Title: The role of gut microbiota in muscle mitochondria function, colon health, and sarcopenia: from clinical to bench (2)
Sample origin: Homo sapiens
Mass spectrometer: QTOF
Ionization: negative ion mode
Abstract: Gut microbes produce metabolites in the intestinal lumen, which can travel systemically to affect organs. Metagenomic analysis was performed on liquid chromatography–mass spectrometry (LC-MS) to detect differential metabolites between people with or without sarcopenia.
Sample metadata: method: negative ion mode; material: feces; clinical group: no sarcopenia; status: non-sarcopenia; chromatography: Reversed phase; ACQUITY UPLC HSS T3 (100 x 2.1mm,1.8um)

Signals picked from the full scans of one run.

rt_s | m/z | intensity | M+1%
47 | 576.961 | 1.3e3 | -
48 | 258.083 | 4.0e3 | 26
48 | 340.086 | 1.8e3 | -
48 | 356.061 | 1.7e3 | -
48 | 198.075 | 8.0e3 | -
48 | 274.061 | 2.6e3 | -
48 | 214.049 | 2.2e3 | -
48 | 181.072 | 1.8e3 | -
48 | 112.052 | 1.5e3 | -
49 | 116.072 | 2.3e4 | 4
49 | 89.025 | 9.3e3 | -
49 | 119.035 | 6.2e3 | -
49 | 101.025 | 5.3e3 | -
49 | 113.025 | 4.3e3 | -
49 | 143.045 | 3.5e3 | -
49 | 100.041 | 3.3e3 | -
49 | 71.014 | 3.0e3 | -
49 | 244.166 | 2.1e3 | -
49 | 114.056 | 2.0e3 | -
49 | 220.082 | 1.9e3 | -
49 | 190.072 | 1.6e3 | -
49 | 202.072 | 1.1e4 | -
49 | 159.078 | 8.2e3 | -
49 | 120.064 | 7.7e3 | -
49 | 173.093 | 3.7e3 | -
49 | 337.161 | 3.2e3 | -
49 | 118.051 | 2.4e3 | -
49 | 139.051 | 1.9e3 | -
49 | 296.134 | 1.6e3 | -
49 | 102.056 | 1.4e3 | -
49 | 339.139 | 1.3e3 | -
50 | 112.986 | 2.0e4 | -
50 | 179.056 | 9.3e3 | 8
50 | 203.104 | 7.2e3 | 8
50 | 149.046 | 6.4e3 | 7
50 | 146.046 | 4.0e3 | -
50 | 260.078 | 3.8e3 | -
50 | 203.069 | 3.0e3 | -
50 | 88.041 | 2.7e3 | -
50 | 217.119 | 2.7e3 | -
50 | 122.025 | 2.1e3 | -
50 | 193.071 | 2.1e3 | -
50 | 172.062 | 1.9e3 | -
50 | 334.074 | 1.8e3 | -
50 | 68.996 | 1.8e3 | -
50 | 132.030 | 1.5e3 | -
50 | 172.008 | 1.5e3 | -
50 | 187.108 | 1.4e3 | -
50 | 412.145 | 1.4e3 | -
50 | 191.056 | 4.2e4 | 6
50 | 174.041 | 8.9e3 | -
50 | 163.061 | 7.8e3 | -
50 | 256.059 | 3.3e3 | -
50 | 130.051 | 2.5e3 | -
50 | 128.036 | 2.2e3 | -
50 | 193.035 | 2.1e3 | -
50 | 85.030 | 2.0e3 | -
50 | 175.062 | 1.9e3 | -
50 | 215.033 | 1.7e3 | -
50 | 221.067 | 1.7e3 | -
50 | 173.046 | 1.6e3 | -
50 | 165.040 | 1.5e3 | -
50 | 377.085 | 1.4e3 | -
51 | 246.109 | 5.2e3 | -
51 | 323.098 | 4.5e3 | 16
51 | 161.045 | 4.4e3 | -
51 | 339.095 | 4.0e3 | 16
51 | 87.009 | 3.2e3 | -
51 | 184.073 | 3.0e3 | -
51 | 359.075 | 3.0e3 | -
51 | 245.114 | 2.6e3 | -
51 | 147.030 | 2.4e3 | -
51 | 175.025 | 2.3e3 | -
51 | 128.072 | 2.1e3 | -
51 | 140.083 | 1.9e3 | -
51 | 204.087 | 1.9e3 | -
51 | 177.040 | 1.3e3 | -
51 | 78.960 | 8.9e3 | -
51 | 216.051 | 2.3e3 | -
51 | 458.060 | 1.9e3 | 27
51 | 188.056 | 1.9e3 | -
51 | 386.093 | 1.9e3 | -
51 | 160.062 | 1.6e3 | -
51 | 129.020 | 1.5e3 | -
51 | 189.041 | 1.4e3 | -
52 | 133.051 | 3.2e3 | -
52 | 243.062 | 1.7e3 | -
52 | 135.031 | 1.9e3 | -
53 | 201.025 | 1.7e4 | 14
53 | 343.037 | 8.2e3 | 33
54 | 217.003 | 2.4e4 | 4
54 | 346.011 | 5.6e3 | 31
54 | 359.014 | 4.0e3 | 25
54 | 374.991 | 3.0e3 | -
54 | 204.000 | 2.6e3 | -
54 | 361.988 | 1.9e3 | 21
54 | 173.013 | 1.7e3 | -
54 | 219.978 | 3.0e3 | -
54 | 249.978 | 2.0e3 | -
55 | 194.928 | 1.7e3 | -
55 | 146.966 | 2.5e3 | -
55 | 189.957 | 1.8e3 | -
57 | 61.989 | 1.8e3 | -
58 | 116.072 | 3.0e3 | -
58 | 133.051 | 2.7e3 | -
61 | 244.043 | 1.4e3 | -
61 | 159.067 | 1.6e5 | 4
61 | 113.061 | 2.5e3 | -
61 | 279.015 | 1.5e3 | -
61 | 341.121 | 1.4e3 | -
63 | 283.930 | 2.3e3 | 21
63 | 319.907 | 1.6e3 | -
65 | 321.904 | 1.5e3 | -
65 | 219.847 | 2.5e3 | -
65 | 257.819 | 1.8e3 | -
65 | 255.822 | 1.6e3 | -
65 | 221.844 | 1.6e3 | -
66 | 160.842 | 8.5e3 | -
66 | 162.839 | 7.2e3 | -
66 | 199.805 | 5.7e3 | -
66 | 141.868 | 2.0e3 | -
66 | 125.874 | 1.4e3 | -
66 | 143.865 | 1.4e3 | -
66 | 197.808 | 1.3e4 | -
66 | 195.811 | 1.1e4 | -
66 | 164.836 | 1.9e3 | -
67 | 96.961 | 1.6e5 | -
67 | 79.958 | 6.7e3 | -
67 | 98.957 | 3.6e3 | -
67 | 458.060 | 2.1e3 | -
67 | 386.093 | 1.5e3 | -
68 | 135.031 | 1.9e4 | 5
68 | 188.056 | 4.0e3 | -
68 | 245.114 | 3.3e3 | -
68 | 122.025 | 2.8e3 | -
68 | 78.035 | 2.3e3 | -
68 | 323.098 | 2.1e3 | -
68 | 180.067 | 1.7e3 | -
68 | 111.020 | 1.7e3 | -
68 | 92.026 | 1.5e3 | -
68 | 151.026 | 9.9e3 | 5
68 | 61.989 | 3.6e3 | -
68 | 160.044 | 2.1e3 | -
68 | 130.088 | 1.9e3 | -
69 | 243.062 | 5.6e3 | -
69 | 279.038 | 4.4e3 | 11
69 | 306.058 | 4.1e3 | 12
70 | 403.135 | 2.0e3 | 21
71 | 168.047 | 5.7e3 | 11
71 | 159.067 | 6.9e5 | 5
71 | 372.051 | 4.3e3 | 20
71 | 157.051 | 4.1e3 | 8
71 | 83.051 | 3.5e3 | -
71 | 341.121 | 3.2e3 | 20
72 | 175.025 | 4.7e4 | 5
72 | 157.014 | 2.0e4 | 5
72 | 113.061 | 8.8e3 | 6
72 | 87.045 | 4.7e3 | -
72 | 131.035 | 3.9e3 | -
72 | 301.973 | 2.9e3 | 13
72 | 279.016 | 1.9e3 | -
72 | 113.025 | 1.3e3 | -
72 | 198.040 | 1.4e3 | -
73 | 283.931 | 9.1e3 | 12
73 | 319.908 | 7.9e3 | 8
73 | 323.901 | 2.7e3 | -
74 | 102.028 | 3.0e3 | -
75 | 121.045 | 4.6e4 | 3
75 | 77.055 | 8.0e3 | 5
75 | 283.883 | 3.8e3 | -
75 | 247.906 | 3.0e3 | -
75 | 245.909 | 4.2e3 | -
75 | 281.886 | 3.3e3 | -
75 | 117.020 | 1.5e3 | -
76 | 125.874 | 1.6e3 | -
77 | 303.050 | 1.5e3 | -
78 | 267.074 | 2.5e4 | 9
78 | 135.031 | 1.9e3 | -
78 | 330.069 | 1.3e3 | -
78 | 214.018 | 2.7e3 | -
80 | 282.084 | 1.8e3 | -
83 | 147.067 | 1.6e3 | -
85 | 221.848 | 1.8e3 | -
85 | 219.848 | 2.4e3 | -
88 | 319.907 | 5.7e3 | 9
88 | 279.015 | 2.0e3 | -
88 | 159.067 | 9.7e4 | 5
88 | 319.139 | 3.6e3 | 13
88 | 285.928 | 1.8e3 | 21
88 | 323.901 | 1.8e3 | -
89 | 113.061 | 1.6e3 | -
92 | 283.931 | 2.6e3 | -
92 | 211.072 | 1.3e3 | -
93 | 247.954 | 2.0e3 | -
93 | 215.886 | 1.6e3 | -
96 | 217.003 | 1.6e3 | -
96 | 181.036 | 1.5e3 | -
99 | 221.848 | 2.2e3 | -
101 | 189.957 | 1.4e3 | -
102 | 249.978 | 1.7e3 | -
103 | 131.035 | 4.0e3 | -
103 | 274.093 | 1.4e3 | -
103 | 87.045 | 2.4e3 | -
104 | 117.056 | 2.3e4 | 4
104 | 241.920 | 2.6e3 | -
104 | 243.916 | 1.9e3 | -
107 | 195.811 | 6.3e3 | -
107 | 197.808 | 7.2e3 | -
107 | 199.805 | 3.7e3 | -
107 | 228.049 | 1.6e3 | -
108 | 363.924 | 1.4e3 | -
108 | 164.072 | 2.6e4 | 7
108 | 141.868 | 4.3e3 | -
108 | 285.947 | 4.1e3 | 12
108 | 143.865 | 3.2e3 | -
108 | 221.844 | 1.9e3 | -
108 | 367.012 | 1.8e3 | 23
108 | 544.160 | 1.7e3 | 24
108 | 147.045 | 1.5e3 | -
109 | 143.072 | 1.3e6 | 6
109 | 303.913 | 2.9e4 | 6
109 | 307.907 | 6.1e3 | 9
109 | 287.149 | 5.2e3 | 19
109 | 125.061 | 4.4e3 | -
109 | 97.066 | 3.8e3 | -
109 | 502.149 | 2.2e3 | 34
109 | 385.118 | 1.7e3 | 22
109 | 309.131 | 5.4e3 | 13
109 | 412.014 | 3.0e3 | 19
109 | 430.056 | 1.8e3 | -
109 | 469.174 | 1.7e3 | 31
109 | 394.048 | 1.7e3 | -
109 | 418.092 | 1.7e3 | -
109 | 330.931 | 1.4e3 | -
109 | 628.216 | 1.4e3 | 28
110 | 263.020 | 1.6e3 | -
111 | 165.042 | 1.3e4 | 6
111 | 225.087 | 1.5e3 | -
112 | 156.996 | 7.1e3 | 7
112 | 225.075 | 1.6e3 | -
112 | 173.082 | 1.5e3 | -
113 | 215.002 | 1.5e3 | -
117 | 189.957 | 1.4e3 | -
117 | 357.076 | 9.5e3 | 14
117 | 249.978 | 1.5e3 | -
121 | 225.088 | 3.2e3 | -
121 | 87.046 | 6.6e3 | -
122 | 131.035 | 1.3e4 | 6
122 | 255.899 | 1.3e3 | -
123 | 218.103 | 1.5e4 | 9
128 | 269.066 | 1.6e3 | -
130 | 117.056 | 1.6e3 | -
131 | 229.155 | 1.6e3 | -
133 | 253.119 | 1.1e4 | 11
136 | 160.041 | 1.5e3 | -
137 | 161.082 | 3.1e3 | -
139 | 195.053 | 4.1e4 | 5
139 | 211.047 | 2.3e3 | -
139 | 180.029 | 2.1e3 | -
140 | 141.056 | 4.5e3 | 12
141 | 261.007 | 3.9e4 | 8
141 | 258.992 | 3.0e4 | 7
141 | 215.002 | 8.8e3 | 8
141 | 208.114 | 4.9e3 | 13
143 | 117.056 | 1.4e3 | -
143 | 203.083 | 2.2e3 | -
144 | 181.992 | 1.4e5 | 5
146 | 198.033 | 3.4e3 | -
147 | 269.067 | 1.4e3 | -
151 | 217.003 | 1.6e3 | -
153 | 121.029 | 3.6e3 | -
153 | 123.045 | 1.1e4 | 6
153 | 291.900 | 1.8e3 | -
159 | 403.171 | 1.6e3 | -
161 | 157.087 | 3.1e3 | -
163 | 178.055 | 1.7e6 | 6
163 | 357.116 | 1.1e4 | 11
163 | 379.098 | 1.1e4 | 14
163 | 298.003 | 1.8e3 | -
163 | 574.123 | 1.7e3 | 29
163 | 79.958 | 3.9e4 | -
163 | 260.057 | 1.6e3 | -
163 | 81.954 | 1.6e3 | -
163 | 176.837 | 1.3e3 | -
164 | 221.846 | 2.7e3 | -
164 | 219.848 | 3.9e3 | -
164 | 263.031 | 2.4e3 | -
167 | 137.061 | 6.3e4 | 6
167 | 181.051 | 5.5e4 | 6
167 | 341.892 | 8.8e3 | 9
167 | 363.108 | 7.6e3 | 18
167 | 95.051 | 2.9e3 | -
167 | 345.886 | 2.1e3 | -
167 | 161.082 | 1.5e3 | -
168 | 340.118 | 3.5e3 | 12
168 | 226.035 | 3.0e3 | -
168 | 313.098 | 1.9e3 | -
168 | 277.123 | 1.7e3 | -
170 | 145.051 | 1.7e3 | -
171 | 254.176 | 2.1e3 | 20
174 | 257.819 | 2.3e3 | -
177 | 359.076 | 2.4e3 | 19
177 | 255.822 | 2.3e3 | -
177 | 313.071 | 1.4e3 | -
178 | 311.056 | 3.4e3 | 19
182 | 139.092 | 5.1e3 | 8
182 | 137.025 | 3.6e3 | 9
182 | 93.035 | 2.7e3 | -
182 | 343.923 | 1.8e3 | -
182 | 345.921 | 1.4e3 | -
182 | 183.083 | 7.6e4 | 6
183 | 160.842 | 9.7e3 | -
183 | 341.889 | 4.3e3 | -
183 | 182.075 | 2.1e3 | -
183 | 339.876 | 2.0e3 | -
183 | 365.139 | 2.5e3 | -
184 | 181.051 | 3.4e5 | 6
184 | 135.046 | 1.6e5 | 5
184 | 137.061 | 1.4e4 | 6
184 | 305.915 | 1.2e4 | -
184 | 121.029 | 9.3e3 | -
184 | 107.051 | 8.1e3 | 7
184 | 134.038 | 2.4e3 | -
184 | 317.102 | 1.9e3 | -
184 | 361.092 | 1.9e3 | 23
184 | 91.056 | 1.9e3 | -
184 | 122.036 | 1.5e3 | -
184 | 119.050 | 1.5e3 | -
184 | 179.035 | 2.7e4 | 7
184 | 363.109 | 1.5e4 | 16
184 | 385.090 | 3.2e3 | 21
184 | 164.836 | 2.4e3 | -
184 | 203.032 | 2.0e3 | -
184 | 217.027 | 1.4e3 | -
185 | 162.839 | 8.3e3 | -
185 | 343.888 | 3.7e3 | 12
185 | 229.098 | 1.7e3 | -
185 | 87.046 | 5.0e4 | 3
185 | 307.912 | 7.0e3 | 12
185 | 306.917 | 1.3e3 | -
187 | 109.030 | 1.0e4 | 5
187 | 399.038 | 7.1e3 | 18
188 | 201.113 | 1.1e4 | 9
190 | 305.897 | 1.4e3 | -
190 | 303.899 | 2.1e3 | -
194 | 254.103 | 1.6e3 | -
195 | 285.171 | 3.9e3 | 16
196 | 305.069 | 3.7e3 | 12
197 | 319.082 | 1.5e3 | -
198 | 319.133 | 1.9e3 | -
198 | 217.108 | 1.6e3 | -
199 | 382.128 | 5.0e3 | 13
199 | 355.109 | 2.6e3 | 20
199 | 143.865 | 2.3e3 | -
200 | 141.868 | 3.3e3 | -
200 | 367.907 | 1.7e3 | -
200 | 207.066 | 9.4e3 | 11
200 | 369.904 | 1.7e3 | -
202 | 107.051 | 3.6e3 | -
202 | 377.135 | 3.0e3 | 23
203 | 209.082 | 1.5e3 | -
205 | 203.129 | 7.0e3 | 11
206 | 131.071 | 1.7e3 | -
212 | 383.043 | 1.7e3 | -
213 | 119.053 | 1.7e3 | -
214 | 209.046 | 1.7e3 | -
215 | 159.066 | 5.2e3 | -
219 | 331.931 | 4.7e3 | 14
219 | 207.066 | 1.5e4 | 9
219 | 367.907 | 1.7e3 | -
219 | 163.076 | 1.6e3 | -
219 | 369.905 | 1.5e3 | -
220 | 145.087 | 2.7e3 | -
220 | 333.134 | 7.0e4 | 12
220 | 165.056 | 2.2e4 | 8
220 | 396.129 | 1.7e4 | 15
220 | 394.114 | 5.7e3 | 17
220 | 331.118 | 4.3e3 | 20
220 | 369.110 | 2.9e3 | 18
220 | 457.997 | 2.6e3 | 20
220 | 493.971 | 2.2e3 | 23
220 | 422.021 | 2.1e3 | 24
220 | 367.095 | 1.9e3 | -
220 | 321.145 | 1.8e3 | -
220 | 431.100 | 1.7e3 | 27
221 | 392.098 | 1.3e3 | -
226 | 173.081 | 1.5e3 | -
228 | 315.087 | 2.3e3 | 18
232 | 123.009 | 1.8e3 | -
233 | 347.113 | 7.6e3 | 17
233 | 410.108 | 2.9e3 | 25
233 | 408.093 | 1.5e3 | -
234 | 217.108 | 1.6e3 | -
236 | 333.147 | 1.4e3 | -
236 | 165.056 | 3.4e5 | 6
236 | 119.051 | 1.2e4 | 10
236 | 325.897 | 8.8e3 | 9
236 | 396.143 | 3.8e3 | 16
236 | 369.125 | 2.9e3 | 17
236 | 455.982 | 2.5e3 | -
